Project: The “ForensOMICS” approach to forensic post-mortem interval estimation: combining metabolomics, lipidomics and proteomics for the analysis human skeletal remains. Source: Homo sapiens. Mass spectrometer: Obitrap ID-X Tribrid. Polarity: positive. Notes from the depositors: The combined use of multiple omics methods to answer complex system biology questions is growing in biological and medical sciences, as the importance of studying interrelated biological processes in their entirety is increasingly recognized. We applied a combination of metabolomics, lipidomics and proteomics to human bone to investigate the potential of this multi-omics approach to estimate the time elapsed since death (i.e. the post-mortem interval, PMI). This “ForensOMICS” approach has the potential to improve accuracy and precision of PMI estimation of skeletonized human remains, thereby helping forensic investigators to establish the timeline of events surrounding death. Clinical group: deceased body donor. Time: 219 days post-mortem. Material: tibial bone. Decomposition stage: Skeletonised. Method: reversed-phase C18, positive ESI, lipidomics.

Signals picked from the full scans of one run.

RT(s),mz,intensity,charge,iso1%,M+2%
222,409.3716,1.7e5,-,-,-
222,395.3629,5.0e5,1,27,-
222,561.5342,3.8e5,1,45,-
222,554.4620,2.6e5,-,-,-
222,494.4415,1.7e5,-,-,-
223,436.3420,6.5e5,1,23,-
223,375.3471,5.0e5,-,-,-
223,391.2845,4.8e5,1,41,-
223,713.0086,1.9e5,-,-,-
223,566.4565,1.8e5,-,-,-
223,463.3427,1.7e5,-,-,-
225,955.5681,1.9e5,-,-,-
225,413.2663,1.8e5,-,-,-
225,610.4858,2.7e5,-,-,-
225,1036.7015,2.2e5,1,60,-
226,939.5936,6.2e5,1,59,24
226,1013.6267,5.4e5,1,73,-
226,936.6448,3.6e5,-,-,-
226,620.5238,2.2e5,-,-,-
227,444.3836,3.3e5,1,46,-
227,777.5746,2.5e5,-,-,-
227,606.4755,7.5e5,1,38,-
227,991.6448,6.1e5,1,70,21
227,977.6096,2.7e5,1,78,-
227,999.5920,2.7e5,1,70,-
227,509.4172,2.4e5,-,-,-
228,1003.6295,2.1e5,1,91,-
228,535.4467,2.0e5,-,-,-
228,647.4311,1.9e5,1,67,-
229,443.3348,6.7e5,-,-,-
229,487.3605,6.5e5,-,-,-
229,440.3263,5.8e5,1,39,-
229,512.3712,4.7e5,-,-,-
229,473.3446,4.5e5,-,-,-
229,418.3449,4.4e5,1,31,26
229,399.3082,4.0e5,-,-,-
229,472.3784,3.8e5,1,30,-
229,429.3185,3.8e5,-,-,-
229,393.2979,3.6e5,-,-,-
229,561.3964,2.9e5,-,-,-
229,1025.6118,2.5e5,1,84,-
229,751.5165,2.3e5,-,-,-
229,1078.7112,2.3e5,1,72,-
229,533.5034,2.2e5,-,-,-
229,665.4215,1.8e5,-,-,-
229,693.4751,1.7e5,-,-,-
229,531.3863,5.4e5,-,-,-
229,575.4122,5.1e5,-,-,-
229,619.4378,4.3e5,-,-,-
229,733.5463,4.3e5,-,-,-
229,663.4625,4.0e5,-,-,-
229,696.5625,3.7e5,1,39,-
229,649.4479,3.7e5,1,34,-
229,517.3708,3.6e5,-,-,-
229,679.5350,3.1e5,1,44,-
229,1056.7296,3.0e5,1,56,-
229,605.4220,2.6e5,-,-,-
229,1125.8255,2.5e5,-,-,-
229,622.4802,2.4e5,1,46,-
229,707.4908,2.3e5,-,-,-
229,463.4021,2.2e5,-,-,-
229,604.4389,1.9e5,-,-,-
229,651.5056,1.7e5,-,-,-
231,636.4221,1.8e5,-,-,-
232,746.6645,1.7e5,1,74,-
232,532.3521,3.5e5,-,-,-
232,433.3885,3.5e5,1,32,-
232,637.5175,3.0e5,-,-,-
232,367.3363,2.3e5,-,-,-
232,501.3396,2.2e5,-,-,-
233,459.3946,2.2e5,-,-,-
233,1061.6268,5.4e5,1,80,30
233,629.4201,3.1e5,-,-,-
233,708.4891,2.3e5,-,-,-
233,550.4825,2.2e5,-,-,-
233,1053.7669,2.1e5,-,-,-
233,546.4874,1.8e5,-,-,-
234,799.5563,7.1e5,-,-,-
234,858.0989,6.9e5,-,-,-
234,690.4938,6.3e5,-,-,-
234,607.4346,5.9e5,1,35,-
234,614.4437,5.3e5,-,-,-
234,836.5872,5.1e5,-,-,-
234,601.4704,5.0e5,-,-,-
234,450.4152,4.3e5,-,-,-
234,463.3780,4.1e5,-,-,-
234,682.9982,4.0e5,-,-,-
234,689.5218,4.0e5,1,36,-
234,652.4960,3.8e5,1,44,-
234,563.7369,3.8e5,-,-,-
234,750.6090,3.8e5,1,61,-
234,716.5142,3.7e5,-,-,-
234,425.3665,3.7e5,-,-,-
234,738.6070,3.5e5,1,39,-
234,554.0584,3.4e5,3,65,-
234,1168.8475,3.3e5,-,-,-
234,509.6984,3.3e5,-,-,-
234,572.4631,3.2e5,-,-,-
234,858.6003,3.2e5,-,-,-
234,620.4375,3.2e5,-,-,-
234,585.4407,2.8e5,-,-,-
234,760.5408,2.8e5,-,-,-
234,448.3375,2.8e5,-,-,-
234,488.3605,2.7e5,-,-,-
234,651.1204,2.7e5,3,93,-
234,1084.7021,2.5e5,1,67,-
234,722.5781,2.4e5,-,-,-
234,609.4858,2.4e5,-,-,-
234,486.3939,2.4e5,-,-,-
234,607.7626,2.4e5,-,-,-
234,525.0426,2.4e5,-,-,-
234,395.3561,2.4e5,-,-,-
234,598.4174,2.3e5,-,-,-
234,880.6132,2.3e5,-,-,-
234,423.3874,2.2e5,-,-,-
234,492.3635,2.2e5,-,-,-
234,566.4565,2.1e5,-,-,-
234,497.3875,2.0e5,-,-,-
234,520.4719,1.9e5,-,-,-
234,646.9697,1.8e5,-,-,-
234,410.2766,1.7e5,-,-,-
234,444.3348,1.7e5,-,-,-
234,538.1438,1.6e5,-,-,-
235,708.5623,5.8e5,-,-,-
235,1027.6424,5.0e5,1,58,29
235,599.4088,4.6e5,-,-,-
235,524.3737,3.9e5,-,-,-
235,453.3374,3.8e5,-,-,-
235,408.2795,3.3e5,-,-,-
235,508.4355,3.0e5,-,-,-
235,385.3582,3.0e5,-,-,-
235,541.4141,2.9e5,-,-,-
235,478.4462,2.9e5,-,-,-
235,1050.7171,2.7e5,1,79,-
235,524.4514,2.6e5,-,-,-
235,680.8054,2.4e5,-,-,-
235,822.5708,2.2e5,-,-,-
235,946.1510,2.1e5,2,68,-
235,539.7176,2.1e5,-,-,-
235,705.5139,1.9e5,-,-,-
235,627.1016,1.8e5,3,106,-
235,536.4031,1.8e5,-,-,-
235,506.3924,1.7e5,-,-,-
235,379.3359,1.7e5,-,-,-
236,692.5391,2.0e5,-,-,-
237,709.5653,2.2e5,-,-,-
237,490.4254,7.9e5,1,27,-
237,519.3790,6.0e5,-,-,-
237,1040.6270,5.8e5,-,-,-
237,518.3753,5.0e5,-,-,-
237,622.1038,4.3e5,-,-,-
237,1005.6617,4.0e5,1,51,-
237,691.5355,3.8e5,-,-,-
237,922.6642,2.9e5,-,-,-
237,1019.6470,2.9e5,-,-,-
237,510.0328,2.9e5,-,-,-
237,612.4263,2.7e5,-,-,-
237,525.0424,2.3e5,-,-,-
237,642.1101,2.1e5,-,-,-
237,686.5675,1.7e5,-,-,-
239,473.3179,2.1e5,-,-,-
239,1017.6409,8.2e5,1,61,-
239,1041.6296,2.1e5,-,-,-
240,562.5379,7.9e5,-,-,-
241,489.3129,3.9e5,-,-,-
241,368.4254,4.3e5,-,-,-
241,430.4253,3.1e5,1,25,-
241,563.5410,2.0e5,-,-,-
243,628.4622,7.9e5,-,-,-
243,460.4149,7.8e5,1,48,-
243,429.3726,7.3e5,1,30,-
243,508.4567,6.0e5,1,26,-
243,618.4751,3.2e5,-,-,-
243,866.0963,3.1e5,-,-,-
243,511.4401,2.4e5,-,-,-
243,485.3558,2.2e5,-,-,-
243,717.5550,2.2e5,-,-,-
243,695.4815,1.8e5,-,-,-
243,429.3186,1.7e5,-,-,-
243,490.3166,1.7e5,-,-,-
243,569.0684,1.7e5,-,-,-
245,880.1121,5.4e5,-,-,-
245,592.7532,5.0e5,-,-,-
245,1124.8216,4.9e5,-,-,-
245,878.6392,4.3e5,-,-,-
245,1053.6606,3.7e5,-,-,-
245,492.4565,3.4e5,-,-,-
245,888.1098,2.8e5,-,-,-
245,583.4093,2.5e5,-,-,-
245,767.6356,2.3e5,-,-,-
245,1097.7935,2.3e5,-,-,-
245,1141.8198,2.0e5,-,-,-
245,602.9437,2.0e5,-,-,-
245,473.3446,1.8e5,-,-,-
245,646.4989,1.7e5,-,-,-
245,1031.6771,1.6e5,1,71,-
245,932.1352,1.6e5,-,-,-
246,902.6263,2.3e5,-,-,-
247,510.4359,6.6e5,-,-,-
247,602.4421,5.1e5,-,-,-
